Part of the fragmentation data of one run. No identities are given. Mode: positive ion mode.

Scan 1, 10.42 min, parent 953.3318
59.0629 6, 295.2484 2, 314.2540 4, 605.5305 8, 651.5236 34, 652.5204 26, 653.5275 9, 653.5402 14, 654.5468 17, 655.5533 17, 917.8080 7, 935.7770 26, 953.3445 100

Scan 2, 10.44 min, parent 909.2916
602.8155 1, 604.8304 15, 604.8774 1, 605.8337 21, 606.8495 20, 607.8512 19, 608.8630 15, 609.8666 11, 610.8716 10, 611.8627 3, 611.8846 4, 612.8843 3, 613.8869 1, 649.5103 1, 905.7632 5, 906.3861 1, 909.2881 100

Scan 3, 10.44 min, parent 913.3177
607.8560 3, 608.8599 32, 609.8658 36, 610.8723 31, 611.8787 19, 612.8829 12, 613.8895 5, 913.3185 100

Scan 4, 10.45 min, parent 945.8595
88.1141 5, 100.1127 3, 325.2203 1, 643.5326 3, 744.6254 5, 879.7183 9, 945.8646 100

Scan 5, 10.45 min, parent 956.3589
59.0633 5, 956.3597 100

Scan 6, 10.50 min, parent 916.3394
610.8727 4, 611.8784 39, 612.8831 35, 613.8884 13, 614.8872 1, 616.5314 1, 618.5510 1, 916.3331 100

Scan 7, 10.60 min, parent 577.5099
57.0741 4, 90.0630 3, 133.0885 11, 166.0960 2, 177.1102 4, 178.1205 3, 191.1014 2, 233.1861 3, 234.1936 7, 253.1420 3, 265.1584 3, 277.2164 11, 278.2151 7, 278.2339 2, 322.2455 5, 413.2685 4, 448.2589 8, 448.2852 5, 476.2874 3, 560.3791 61, 560.4207 2, 577.5178 100

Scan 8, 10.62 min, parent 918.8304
612.8852 7, 613.8895 100, 614.8936 18, 918.8318 51

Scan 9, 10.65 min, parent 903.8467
576.5089 3, 580.5350 3, 601.5161 40, 602.5200 80, 603.5307 54, 604.5358 100, 605.5476 32, 606.5527 69, 629.5500 4, 630.5526 8, 868.7902 3, 886.7880 17

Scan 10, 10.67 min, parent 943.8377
59.0628 3, 639.9052 3, 858.7609 10, 870.7599 3, 883.7650 4, 943.8341 100

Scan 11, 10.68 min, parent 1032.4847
100.1148 3, 1032.4818 100

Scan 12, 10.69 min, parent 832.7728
184.0697 4, 240.2737 4, 547.4755 11, 549.4937 8, 551.4825 3, 551.5170 10, 575.5001 100, 649.5206 14, 832.7757 76

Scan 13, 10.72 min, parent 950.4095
88.1153 14, 100.1143 10, 101.1119 3, 612.8976 11, 613.8846 9, 613.8964 32, 644.9422 37, 645.9507 92, 645.9858 3, 865.7716 10, 950.4053 100

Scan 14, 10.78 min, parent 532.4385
89.0604 7, 121.0632 6, 133.0871 14, 143.0169 7, 147.0802 4, 165.0902 7, 177.1109 7, 209.1153 7, 233.1894 13, 277.2170 20, 315.1791 4, 321.2412 7, 329.2133 12, 403.2326 35, 471.3316 4, 515.3573 100, 515.4075 22, 532.4402 3

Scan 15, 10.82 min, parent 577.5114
89.0600 6, 133.0857 11, 134.0903 4, 177.1116 6, 177.1241 4, 178.1196 5, 222.1389 6, 234.1987 5, 277.2154 16, 278.2164 9, 278.2294 4, 321.2440 4, 322.2429 13, 448.2616 19, 560.3906 100, 577.5194 61

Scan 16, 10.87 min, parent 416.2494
88.1135 100, 102.1272 3, 371.2330 14, 399.2285 6, 416.2451 21

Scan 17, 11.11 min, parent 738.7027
88.1122 1, 100.1109 14, 309.2116 3, 369.3415 1, 369.3550 6, 370.3535 14, 580.5399 24, 623.4995 6, 623.5218 2, 721.4769 5, 738.7015 100

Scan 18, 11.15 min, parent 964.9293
88.1128 100, 651.5062 63

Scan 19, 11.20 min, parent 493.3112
102.1285 29, 103.1312 8, 493.3122 100

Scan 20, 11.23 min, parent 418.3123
88.1133 100, 102.1342 8, 333.0228 17

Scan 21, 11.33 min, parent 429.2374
88.1147 5, 89.1152 5, 102.1280 13, 165.0842 12, 177.1047 18, 272.1668 2, 296.9412 7, 325.0171 7, 328.2375 10, 366.9775 3, 368.8658 5, 368.9065 5, 371.1573 5, 429.2355 100

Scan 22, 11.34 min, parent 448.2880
88.1112 100, 303.0441 88, 325.9796 30, 327.9512 41, 343.9296 52, 352.0150 42, 362.9949 11, 365.1021 21, 378.9185 33, 431.1999 23

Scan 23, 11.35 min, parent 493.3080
102.1281 39, 103.1303 9, 414.9721 2, 476.3080 2, 493.3128 100

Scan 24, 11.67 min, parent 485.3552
59.0618 8, 485.3562 100

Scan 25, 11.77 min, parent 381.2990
102.1283 14, 105.0270 5, 238.9271 6, 260.9530 9, 280.0971 19, 299.0071 6, 320.9155 7, 320.9294 6, 320.9492 33, 362.9998 9, 381.2989 100

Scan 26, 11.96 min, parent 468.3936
88.1159 1, 89.0612 3, 102.1294 1, 133.0847 4, 177.1146 4, 283.1743 33, 451.3602 10, 468.3873 100

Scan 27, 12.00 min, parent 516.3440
102.1299 1, 277.2180 4, 359.2074 7, 471.3445 12, 516.3517 100

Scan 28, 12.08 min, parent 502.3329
88.1135 16, 135.0834 1, 295.9731 4, 315.9794 2, 357.1487 6, 363.9263 2, 485.3391 9, 502.3361 100

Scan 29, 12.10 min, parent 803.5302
413.2640 100, 743.4451 28, 743.6244 4, 803.5396 62

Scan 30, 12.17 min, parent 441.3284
59.0632 3, 88.1122 6, 180.9822 4, 243.0135 7, 260.9376 5, 261.0272 16, 261.0341 10, 276.9392 12, 276.9538 16, 291.0415 7, 295.9439 5, 321.0487 10, 362.8970 11, 362.9981 11, 379.0039 3, 380.9493 30, 380.9725 5, 381.0097 8, 381.0372 3, 381.0565 8, 422.9612 23, 441.3284 100

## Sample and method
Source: Rattus norvegicus
Study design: Rats selectively bred for low (LCR) or high (HCR) running capacity were sampled at rest or after 10 minutes of exercise. Mitochondria isolated from gastrocnemius muscle were profiled by lipidomics-style LC-MS. The design compares exercise versus rest and the two lines.
Strain: high capacity runner (HCR)
Material: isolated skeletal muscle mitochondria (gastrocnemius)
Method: positive mode
Treatment: 10 minutes exercise
Dataset: Metabolomics Workbench ST000671 - GNPS - LCR/HCR rat mitochondrial study
Keywords: Metabolomics Workbench, ST000671, MS analysis
Repository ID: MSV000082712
